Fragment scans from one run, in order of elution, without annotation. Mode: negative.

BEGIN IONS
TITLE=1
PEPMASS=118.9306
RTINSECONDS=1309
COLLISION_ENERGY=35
59.0135 100
END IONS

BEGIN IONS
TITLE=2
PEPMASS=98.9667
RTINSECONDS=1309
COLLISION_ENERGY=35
57.9993 32
60.9927 100
65.9550 31
79.0439 29
96.0905 26
END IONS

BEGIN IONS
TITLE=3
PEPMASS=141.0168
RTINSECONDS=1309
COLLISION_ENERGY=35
59.0135 100
END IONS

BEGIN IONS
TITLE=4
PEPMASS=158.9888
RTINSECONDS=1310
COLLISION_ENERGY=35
59.0135 100
60.0167 4
60.9927 2
61.0177 5
END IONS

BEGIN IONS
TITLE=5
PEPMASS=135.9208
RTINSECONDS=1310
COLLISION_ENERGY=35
50.7623 16
51.2103 17
52.4248 17
53.3608 19
55.8504 20
57.1957 15
61.9880 100
93.3882 15
96.8119 18
98.1608 16
102.1384 17
END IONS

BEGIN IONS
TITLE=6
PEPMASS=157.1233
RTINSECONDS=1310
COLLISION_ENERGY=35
59.0135 100
END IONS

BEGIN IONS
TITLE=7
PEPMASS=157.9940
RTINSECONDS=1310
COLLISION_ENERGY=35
59.0135 100
60.0169 30
END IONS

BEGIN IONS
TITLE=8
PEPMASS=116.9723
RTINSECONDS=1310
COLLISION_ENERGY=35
59.0134 94
73.0288 30
76.9425 31
99.9252 100
END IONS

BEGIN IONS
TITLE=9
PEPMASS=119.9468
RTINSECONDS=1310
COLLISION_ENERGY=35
59.0135 100
60.0168 7
END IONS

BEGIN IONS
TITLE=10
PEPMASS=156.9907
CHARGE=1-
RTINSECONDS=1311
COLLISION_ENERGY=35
59.0135 100
END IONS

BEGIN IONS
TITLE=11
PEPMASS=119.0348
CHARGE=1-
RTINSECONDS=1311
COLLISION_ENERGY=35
59.0135 100
END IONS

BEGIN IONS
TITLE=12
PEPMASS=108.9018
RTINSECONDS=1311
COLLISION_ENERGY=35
51.6454 72
53.0313 77
53.0397 79
64.3194 100
70.8098 81
END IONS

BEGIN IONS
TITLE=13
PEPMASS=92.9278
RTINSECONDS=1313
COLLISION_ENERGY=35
59.0134 91
59.0689 42
65.0141 100
69.0147 40
84.8944 38
END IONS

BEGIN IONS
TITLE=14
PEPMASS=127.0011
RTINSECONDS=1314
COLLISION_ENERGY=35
51.1343 10
51.5720 10
53.0846 11
55.5673 9
59.0135 100
67.8764 11
END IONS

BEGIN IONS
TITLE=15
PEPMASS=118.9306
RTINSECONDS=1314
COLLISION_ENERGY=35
59.0135 100
END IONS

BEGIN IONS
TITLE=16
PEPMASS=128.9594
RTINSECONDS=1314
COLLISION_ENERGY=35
60.5075 100
61.9239 78
63.1843 68
69.3111 84
75.4054 75
75.5058 85
83.8344 75
90.8811 76
END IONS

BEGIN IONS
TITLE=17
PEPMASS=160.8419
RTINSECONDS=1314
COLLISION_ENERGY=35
58.0156 34
59.0134 100
60.0167 52
61.9877 41
160.8414 68
END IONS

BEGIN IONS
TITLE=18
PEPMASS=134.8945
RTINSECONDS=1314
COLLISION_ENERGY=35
59.0134 54
99.9253 40
107.0497 53
132.9593 29
134.8941 100
END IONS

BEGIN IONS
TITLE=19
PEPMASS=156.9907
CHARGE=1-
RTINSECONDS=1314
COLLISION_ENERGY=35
59.0135 100
END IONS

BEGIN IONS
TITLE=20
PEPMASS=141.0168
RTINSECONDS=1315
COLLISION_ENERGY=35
59.0135 100
END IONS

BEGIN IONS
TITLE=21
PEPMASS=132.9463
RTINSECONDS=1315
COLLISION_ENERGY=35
51.2960 23
59.0134 100
60.1342 22
62.6073 20
67.8811 22
77.1460 19
94.7049 23
100.6630 24
107.0531 23
121.7973 24
END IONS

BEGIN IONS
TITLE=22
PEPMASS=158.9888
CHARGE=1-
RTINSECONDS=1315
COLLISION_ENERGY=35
59.0135 100
60.0167 3
61.0175 5
END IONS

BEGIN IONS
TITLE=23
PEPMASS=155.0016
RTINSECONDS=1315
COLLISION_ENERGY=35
59.0135 100
76.9695 2
END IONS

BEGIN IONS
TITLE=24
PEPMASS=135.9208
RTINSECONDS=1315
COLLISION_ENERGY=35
61.8006 12
61.9880 100
64.6737 13
72.6530 11
74.7917 10
82.3223 11
91.1880 13
99.4001 12
108.0720 12
109.6876 12
111.6656 11
112.2116 10
END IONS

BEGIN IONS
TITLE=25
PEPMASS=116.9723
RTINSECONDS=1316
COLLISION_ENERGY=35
59.0134 100
72.9425 24
99.9253 69
END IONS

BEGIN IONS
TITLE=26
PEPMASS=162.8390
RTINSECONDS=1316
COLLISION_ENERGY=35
61.9880 100
88.9397 14
115.8368 15
162.8386 17
END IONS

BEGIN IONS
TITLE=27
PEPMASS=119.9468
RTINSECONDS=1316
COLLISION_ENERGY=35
59.0135 100
60.0168 7
END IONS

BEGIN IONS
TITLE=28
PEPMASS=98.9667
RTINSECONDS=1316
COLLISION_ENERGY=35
54.4435 41
56.1908 44
60.9927 100
70.9723 44
75.4009 52
77.0181 47
92.4085 48
END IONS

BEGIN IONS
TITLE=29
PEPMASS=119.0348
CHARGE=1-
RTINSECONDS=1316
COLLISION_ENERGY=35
59.0135 100
END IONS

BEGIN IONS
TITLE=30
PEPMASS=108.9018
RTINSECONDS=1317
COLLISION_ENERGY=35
50.8707 89
51.1517 90
53.2288 93
62.7747 100
88.6667 88
102.2114 97
END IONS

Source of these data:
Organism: Vibrio cholerae
Instrument: Thermo Fusion Orbitrap
Run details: genotype: wild type; strain: N16961 background; material: bacterial cells; method: hilic neg; sample source: Bacterial origin
Project: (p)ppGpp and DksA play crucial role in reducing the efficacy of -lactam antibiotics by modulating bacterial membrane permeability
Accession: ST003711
